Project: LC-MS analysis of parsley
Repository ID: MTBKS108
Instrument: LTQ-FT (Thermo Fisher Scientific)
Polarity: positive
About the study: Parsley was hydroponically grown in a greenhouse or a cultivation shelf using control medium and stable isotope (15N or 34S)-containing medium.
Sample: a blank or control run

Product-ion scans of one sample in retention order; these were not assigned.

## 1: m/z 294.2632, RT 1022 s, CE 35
172.9624, 4; 249.1003, 100; 252.8777, 2; 276.0784, 4

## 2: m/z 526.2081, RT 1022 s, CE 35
436.9683, 73; 445.3098, 38; 463.0714, 34; 464.9293, 38; 482.7187, 18; 485.4869, 92; 507.8513, 100

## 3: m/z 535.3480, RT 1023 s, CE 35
264.9014, 3; 266.9978, 14; 281.1068, 52; 298.8566, 4; 519.3692, 100

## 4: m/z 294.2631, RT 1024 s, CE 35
249.0031, 100; 252.9864, 3

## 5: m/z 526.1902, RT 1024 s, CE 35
463.1200, 44; 467.1570, 65; 480.0390, 24; 481.0112, 20; 484.9136, 74; 497.8955, 25; 507.9306, 100

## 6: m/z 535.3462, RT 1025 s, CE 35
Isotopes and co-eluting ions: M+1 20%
265.2083, 3; 267.0309, 12; 281.0758, 45; 298.7849, 3; 476.9639, 2; 519.2249, 100

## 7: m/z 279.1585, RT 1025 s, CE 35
124.8407, 2; 148.9643, 39; 167.0167, 13; 190.8575, 2; 201.0235, 4; 204.9971, 100; 219.0994, 4; 221.1669, 4; 233.1146, 6; 234.8974, 5; 236.0076, 3; 237.2224, 11; 237.9164, 33; 255.7418, 2; 261.1388, 19; 264.0081, 4

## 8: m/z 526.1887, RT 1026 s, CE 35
424.8263, 100; 428.4031, 31; 454.9821, 20; 479.8025, 22; 484.8736, 50; 497.7785, 30; 498.9128, 41

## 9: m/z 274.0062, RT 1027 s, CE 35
121.1244, 10; 146.0255, 6; 148.8971, 27; 152.9803, 6; 157.0242, 35; 158.1190, 5; 163.1621, 6; 165.0772, 18; 168.1726, 8; 169.1262, 7; 189.0802, 5; 190.9894, 24; 194.0034, 6; 201.1505, 6; 201.9351, 19; 204.2505, 11; 212.0669, 9; 215.1938, 15; 217.2065, 24; 228.1948, 21; 229.0146, 14; 232.9096, 78; 250.8377, 5; 254.9732, 12; 256.0263, 100; 256.7186, 7

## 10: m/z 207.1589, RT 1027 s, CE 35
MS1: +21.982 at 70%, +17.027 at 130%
88.9702, 20; 133.0102, 40; 144.9871, 35; 151.0592, 100; 160.9956, 3; 189.2062, 11; 190.9576, 4

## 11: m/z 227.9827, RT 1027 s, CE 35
181.9177, 3; 186.8543, 100; 191.1489, 5; 209.2076, 5; 210.0510, 8

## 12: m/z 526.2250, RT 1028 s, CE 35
432.0296, 65; 442.5126, 54; 463.0092, 51; 466.6812, 32; 480.4777, 26; 485.0938, 100; 498.9460, 42; 507.7429, 36

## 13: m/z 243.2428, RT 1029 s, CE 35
118.9100, 5; 135.1689, 2; 137.1021, 2; 161.1104, 3; 169.0036, 2; 183.0874, 3; 184.8628, 2; 196.9444, 4; 198.1870, 100; 200.8516, 8; 201.8019, 7; 207.1413, 4; 213.0741, 3; 215.1081, 5; 219.7602, 3; 225.0853, 30; 226.0545, 8; 226.9786, 3

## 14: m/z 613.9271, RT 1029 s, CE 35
358.1495, 38; 359.3039, 43; 593.8165, 74; 595.4239, 91; 597.6442, 100; 608.5214, 38

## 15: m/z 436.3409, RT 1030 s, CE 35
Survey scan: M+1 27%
392.0173, 100; 395.8727, 3; 419.0135, 4

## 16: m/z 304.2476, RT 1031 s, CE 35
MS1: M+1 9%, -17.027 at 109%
189.2434, 4; 199.0153, 13; 218.8075, 3; 222.9099, 2; 262.8741, 35; 263.9638, 4; 267.8658, 2; 286.2675, 85; 287.0286, 100

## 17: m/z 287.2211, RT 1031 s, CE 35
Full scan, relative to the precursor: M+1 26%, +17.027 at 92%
98.9326, 11; 111.0760, 18; 149.1112, 5; 151.1089, 7; 158.9744, 10; 161.0083, 16; 173.0303, 6; 174.1030, 5; 174.8575, 48; 177.1469, 8; 186.9429, 37; 199.1506, 23; 200.9457, 17; 207.0789, 9; 213.0463, 13; 214.9420, 5; 223.0287, 18; 224.9400, 65; 227.2384, 6; 228.9473, 5; 231.0834, 17; 241.0533, 20; 245.8524, 17; 256.8376, 12; 259.1722, 10; 269.1214, 100; 269.9526, 14; 271.1353, 13

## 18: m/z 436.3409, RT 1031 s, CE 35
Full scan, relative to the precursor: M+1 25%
255.2680, 2; 391.2940, 20; 392.0518, 100; 418.9121, 4; 421.0414, 5

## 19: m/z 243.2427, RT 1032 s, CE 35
127.0740, 2; 141.8267, 10; 154.9662, 2; 158.9831, 4; 183.0343, 6; 197.0543, 6; 198.2203, 100; 200.8303, 7; 201.9048, 10; 207.2484, 3; 215.1470, 3; 225.1920, 53; 226.0664, 2; 226.9438, 4

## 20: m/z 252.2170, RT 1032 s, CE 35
145.0640, 3; 196.1768, 4; 207.1536, 100; 210.8586, 17; 220.0673, 4; 224.1775, 2; 228.9538, 3; 234.0186, 23; 236.1082, 4

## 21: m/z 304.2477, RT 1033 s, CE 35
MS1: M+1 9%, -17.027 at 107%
98.0982, 13; 110.8775, 3; 112.9283, 4; 165.0797, 8; 172.1299, 4; 199.1051, 75; 216.9864, 7; 218.9347, 8; 241.0618, 3; 244.8931, 8; 257.9603, 23; 258.9752, 14; 262.8139, 100; 263.8096, 31; 268.0883, 2; 271.1075, 5; 273.8076, 5; 274.9536, 3; 280.8158, 28; 285.7068, 99; 288.1111, 4

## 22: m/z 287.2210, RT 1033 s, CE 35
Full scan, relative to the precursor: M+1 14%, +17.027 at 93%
109.0744, 12; 111.1334, 10; 122.9739, 8; 125.0933, 28; 135.1001, 9; 149.1932, 20; 155.1432, 11; 158.9008, 14; 163.0485, 9; 174.9811, 43; 176.1866, 8; 189.0310, 8; 198.9312, 50; 211.2019, 25; 213.0468, 15; 217.1549, 30; 222.9842, 30; 225.1198, 83; 227.2516, 14; 228.1135, 9; 231.1238, 16; 241.3027, 25; 245.2902, 35; 246.1310, 20; 269.1842, 100; 270.0998, 20; 271.0329, 30; 273.0854, 12

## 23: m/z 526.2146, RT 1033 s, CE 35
293.1991, 23; 370.3147, 100; 409.1867, 34; 428.0111, 83; 437.9820, 51; 466.9274, 28; 507.7591, 88; 509.3444, 46

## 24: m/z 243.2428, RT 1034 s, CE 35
114.9856, 4; 135.0267, 2; 152.8934, 3; 170.9878, 5; 183.0219, 10; 184.8089, 3; 198.0923, 100; 198.9288, 7; 200.9214, 15; 202.0432, 12; 207.2278, 4; 225.1045, 42; 226.1239, 4

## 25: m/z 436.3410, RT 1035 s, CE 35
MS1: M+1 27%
390.4261, 15; 391.0952, 100

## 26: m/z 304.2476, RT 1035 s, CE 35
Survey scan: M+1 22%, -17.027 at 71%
199.0434, 11; 258.2041, 8; 258.9297, 5; 262.8328, 27; 263.9116, 2; 274.1164, 2; 275.2028, 3; 280.7801, 9; 286.3495, 100; 286.9720, 73

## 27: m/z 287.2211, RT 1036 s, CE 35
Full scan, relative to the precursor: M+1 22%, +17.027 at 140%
110.9947, 6; 124.9655, 14; 129.0115, 7; 159.1606, 3; 161.1901, 5; 174.9312, 37; 187.0292, 11; 190.9989, 3; 199.0047, 12; 201.1423, 10; 208.8905, 3; 222.8788, 6; 224.9690, 36; 225.8846, 3; 226.7799, 12; 241.0668, 8; 242.0709, 10; 243.9415, 18; 245.9561, 3; 246.8182, 7; 255.0541, 5; 259.0581, 8; 267.1261, 4; 269.1458, 100; 270.1725, 45; 270.9093, 16; 271.9554, 8; 272.9376, 8

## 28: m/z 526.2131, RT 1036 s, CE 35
225.0174, 13; 340.1132, 17; 427.4953, 16; 428.8622, 20; 466.8304, 100; 470.9217, 39; 501.5593, 80; 507.7431, 24; 510.9603, 26

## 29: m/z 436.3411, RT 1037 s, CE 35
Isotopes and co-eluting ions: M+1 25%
148.9819, 3; 390.9922, 100

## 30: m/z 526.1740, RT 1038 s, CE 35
402.8833, 50; 466.8312, 29; 479.9453, 53; 507.9094, 100; 510.9622, 23

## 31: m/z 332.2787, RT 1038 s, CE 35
162.2078, 5; 168.8695, 2; 170.0412, 4; 176.0058, 4; 205.0563, 4; 219.9449, 3; 227.1691, 12; 243.9717, 9; 253.9800, 6; 254.8802, 2; 256.0428, 10; 273.2305, 15; 275.8476, 3; 278.2311, 2; 287.1769, 12; 290.9567, 26; 291.8706, 4; 293.8674, 9; 303.9199, 4; 308.7776, 3; 313.9523, 100; 314.9254, 24; 317.3382, 6; 320.1480, 11

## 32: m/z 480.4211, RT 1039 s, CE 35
263.9272, 32; 390.7928, 48; 400.1343, 93; 421.3114, 100; 433.6818, 89; 439.0984, 88; 440.1193, 67; 449.4242, 33; 460.2272, 40

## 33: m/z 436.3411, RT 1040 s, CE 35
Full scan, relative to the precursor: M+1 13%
260.1707, 2; 278.9316, 3; 390.4145, 5; 391.0567, 100

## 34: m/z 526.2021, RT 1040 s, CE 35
479.7516, 10; 490.4189, 8; 492.9337, 10; 502.1951, 25; 505.9568, 21; 507.7729, 100; 508.8632, 20; 514.7953, 19; 523.3202, 6

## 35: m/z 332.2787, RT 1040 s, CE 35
140.9577, 12; 165.9762, 4; 179.1703, 9; 241.2281, 13; 250.8791, 5; 252.8822, 8; 254.1263, 4; 254.7411, 4; 273.0668, 8; 276.2385, 5; 285.7216, 14; 287.1567, 25; 290.7898, 57; 296.1155, 11; 297.2459, 3; 307.0793, 4; 313.8596, 100; 316.8972, 9

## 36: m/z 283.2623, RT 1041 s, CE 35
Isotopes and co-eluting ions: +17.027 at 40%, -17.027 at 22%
82.9836, 5; 93.0038, 5; 94.9811, 19; 97.0023, 7; 100.8899, 3; 106.9619, 3; 109.1272, 8; 111.0685, 3; 121.0328, 7; 123.0560, 5; 135.0676, 23; 139.0064, 3; 149.1365, 13; 151.0449, 3; 163.1387, 8; 165.1365, 5; 169.0049, 5; 171.0971, 4; 177.1464, 5; 183.1257, 3; 185.1413, 4; 191.1201, 4; 205.1882, 2; 227.0946, 2; 237.0387, 4; 265.1684, 100; 267.1172, 10; 267.9672, 3

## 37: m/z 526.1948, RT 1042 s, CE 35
342.2386, 25; 479.7580, 100; 484.7325, 36; 501.4733, 17; 507.9564, 43; 510.3788, 14; 517.8172, 61

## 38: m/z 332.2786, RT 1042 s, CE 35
198.1037, 6; 199.2229, 8; 223.1008, 4; 254.0543, 30; 254.9165, 30; 256.1835, 14; 262.2563, 5; 269.1202, 11; 273.1310, 11; 287.0741, 65; 288.2713, 19; 290.8156, 44; 292.0854, 16; 313.8720, 100; 314.6812, 35; 321.3824, 12

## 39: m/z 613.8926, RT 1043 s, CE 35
270.2969, 100; 539.8633, 22; 572.6248, 37; 582.4117, 32

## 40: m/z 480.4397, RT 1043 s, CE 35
392.1419, 14; 408.9860, 11; 434.0115, 35; 436.4517, 14; 439.6586, 10; 443.2096, 20; 461.6815, 100; 462.9063, 69; 470.7522, 9

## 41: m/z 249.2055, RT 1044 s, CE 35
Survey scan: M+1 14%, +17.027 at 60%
100.9272, 9; 114.8773, 42; 116.9331, 14; 159.0662, 5; 173.1271, 100; 175.0079, 12; 193.1483, 3; 231.0365, 16

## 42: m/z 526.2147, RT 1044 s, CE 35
220.9585, 57; 227.1855, 45; 395.0031, 100; 498.6091, 51

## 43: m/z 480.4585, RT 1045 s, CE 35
198.0671, 13; 398.9975, 44; 406.9587, 17; 408.0481, 10; 433.8269, 100; 434.8744, 7; 436.4153, 19; 439.9070, 31; 443.8877, 10; 457.8249, 19; 462.0568, 11; 463.1031, 28; 465.9063, 10

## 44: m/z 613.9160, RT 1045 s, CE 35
282.2566, 23; 305.0781, 100; 357.3734, 25; 568.0970, 59; 573.2640, 39

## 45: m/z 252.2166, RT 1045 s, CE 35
117.9838, 3; 151.0070, 4; 196.1352, 2; 207.1108, 100; 211.0411, 16; 223.9380, 4; 228.9083, 3; 233.8988, 37; 234.8856, 4

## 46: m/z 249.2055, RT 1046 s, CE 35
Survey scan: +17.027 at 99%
100.8997, 9; 114.8638, 31; 117.0185, 11; 158.9599, 5; 173.1626, 100; 174.9386, 8; 193.1572, 4; 221.0206, 2; 230.9938, 14

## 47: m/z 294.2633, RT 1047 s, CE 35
249.1303, 100; 275.9575, 4

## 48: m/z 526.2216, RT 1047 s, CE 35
155.9434, 33; 301.9623, 25; 452.2031, 21; 466.7844, 100; 481.9150, 92; 490.0700, 45; 497.8685, 34; 508.9075, 40; 510.8332, 21

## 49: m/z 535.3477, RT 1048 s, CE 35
267.1005, 14; 281.1505, 60; 298.7408, 2; 519.2609, 100

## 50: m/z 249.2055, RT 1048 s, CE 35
114.9101, 31; 116.9125, 14; 132.9549, 2; 158.9551, 5; 173.0229, 100; 175.0558, 7; 193.2341, 4; 231.1071, 12

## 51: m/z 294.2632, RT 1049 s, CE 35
173.0349, 2; 249.0724, 100; 252.9258, 3; 276.0785, 3
